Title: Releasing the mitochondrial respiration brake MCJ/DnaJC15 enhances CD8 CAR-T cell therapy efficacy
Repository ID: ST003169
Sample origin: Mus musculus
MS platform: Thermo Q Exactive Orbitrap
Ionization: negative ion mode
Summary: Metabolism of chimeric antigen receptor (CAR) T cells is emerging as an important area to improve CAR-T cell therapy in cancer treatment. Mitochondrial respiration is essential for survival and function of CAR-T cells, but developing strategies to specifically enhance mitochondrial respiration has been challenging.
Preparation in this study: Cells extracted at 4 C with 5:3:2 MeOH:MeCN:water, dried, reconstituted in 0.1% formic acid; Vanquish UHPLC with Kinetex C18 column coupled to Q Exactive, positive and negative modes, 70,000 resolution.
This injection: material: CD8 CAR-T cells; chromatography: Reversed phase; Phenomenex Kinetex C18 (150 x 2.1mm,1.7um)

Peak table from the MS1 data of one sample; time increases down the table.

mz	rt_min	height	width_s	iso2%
292.899	3.84	6.4e4	2	-
650.404	3.84	6.0e4	8	-
290.903	3.84	5.8e4	3	-
299.259	3.84	5.4e4	6	-
426.022	3.85	6.2e5	8	-
178.945	3.85	4.1e5	3	-
634.373	3.85	2.0e5	5	-
620.357	3.85	1.5e5	4	-
664.420	3.85	8.5e4	8	-
621.338	3.85	7.8e4	4	-
201.893	3.85	7.3e4	3	-
258.918	3.85	6.6e4	4	-
550.315	3.85	6.0e4	2	-
221.067	3.85	5.5e4	10	-
437.267	3.85	8.9e4	5	-
442.017	3.85	8.0e4	8	-
312.856	3.85	7.4e4	9	-
686.404	3.86	1.8e5	9	-
129.019	3.86	7.3e4	10	-
130.931	3.86	6.8e4	7	-
242.080	3.86	8.1e4	6	-
620.334	3.87	2.3e5	5	-
196.902	3.87	1.5e5	15	-
111.009	3.87	1.3e5	9	-
172.958	3.87	1.0e5	32	-
184.986	3.87	1.0e5	7	-
168.043	3.87	8.4e4	6	-
274.879	3.87	7.1e4	15	-
181.014	3.87	6.3e4	9	-
193.123	3.87	6.3e4	16	-
199.170	3.87	1.1e5	2	-
297.244	3.87	6.2e4	9	-
299.044	3.87	5.7e4	10	-
173.009	3.88	9.1e4	10	-
527.971	3.88	8.7e4	15	-
521.984	3.88	9.5e4	10	-
82.954	3.88	7.1e4	14	-
338.989	3.89	1.4e5	12	-
140.012	3.89	8.5e4	9	-
240.081	3.89	6.7e4	15	-
198.893	3.89	5.8e4	3	-
155.002	3.90	4.3e5	19	-
194.946	3.90	3.3e5	8	-
178.884	3.90	2.7e5	7	-
298.871	3.90	7.9e4	13	-
174.947	3.90	2.6e5	11	-
114.936	3.90	2.5e5	9	-
221.025	3.91	1.9e5	13	-
219.893	3.91	1.6e5	15	-
194.901	3.91	1.2e5	8	-
314.905	3.91	1.2e5	10	-
198.918	3.91	1.0e5	12	-
176.936	3.92	4.1e5	12	-
274.872	3.92	4.0e5	8	-
197.895	3.92	2.7e5	8	-
98.949	3.93	1.4e5	15	-
254.913	3.93	7.6e4	6	-
298.932	3.93	6.4e4	12	-
198.893	3.93	5.9e4	4	-
94.981	3.94	3.8e5	12	-
161.100	3.94	9.7e4	14	-
625.948	3.94	5.9e4	8	-
207.009	3.94	1.0e5	12	-
339.003	3.94	8.1e4	11	-
273.883	3.94	7.0e4	14	-
216.928	3.95	1.9e5	12	-
272.883	3.95	2.7e5	16	-
296.820	3.95	2.2e5	8	-
316.854	3.95	6.4e4	12	-
178.973	3.96	1.5e5	26	-
259.876	3.96	1.4e5	16	-
275.872	3.96	6.4e4	7	-
176.895	3.96	6.4e4	20	-
154.928	3.96	6.2e4	13	-
192.911	3.97	1.6e5	25	-
336.887	3.97	1.1e5	11	-
195.906	3.97	4.4e5	26	-
164.999	3.98	2.6e5	19	-
316.890	3.98	8.4e4	11	-
297.820	3.98	5.8e4	7	-
256.902	3.99	3.4e5	12	-
118.927	3.99	1.3e5	15	-
214.981	3.99	5.6e4	10	-
94.993	3.99	7.2e4	13	-
114.934	4.00	2.2e5	28	-
137.004	4.00	1.4e5	13	-
292.837	4.01	1.1e5	7	-
337.797	4.01	7.8e4	9	-
217.854	4.01	3.0e5	9	-
340.796	4.01	1.1e5	11	-
338.795	4.01	7.8e4	9	-
334.798	4.01	6.8e4	10	-
316.779	4.01	6.7e4	5	-
117.929	4.02	5.0e5	13	-
299.859	4.02	7.3e4	15	-
236.887	4.02	6.5e4	12	-
214.859	4.02	1.4e5	9	-
218.852	4.02	7.6e4	8	-
339.796	4.03	5.9e4	9	-
165.019	4.10	4.5e5	11	-
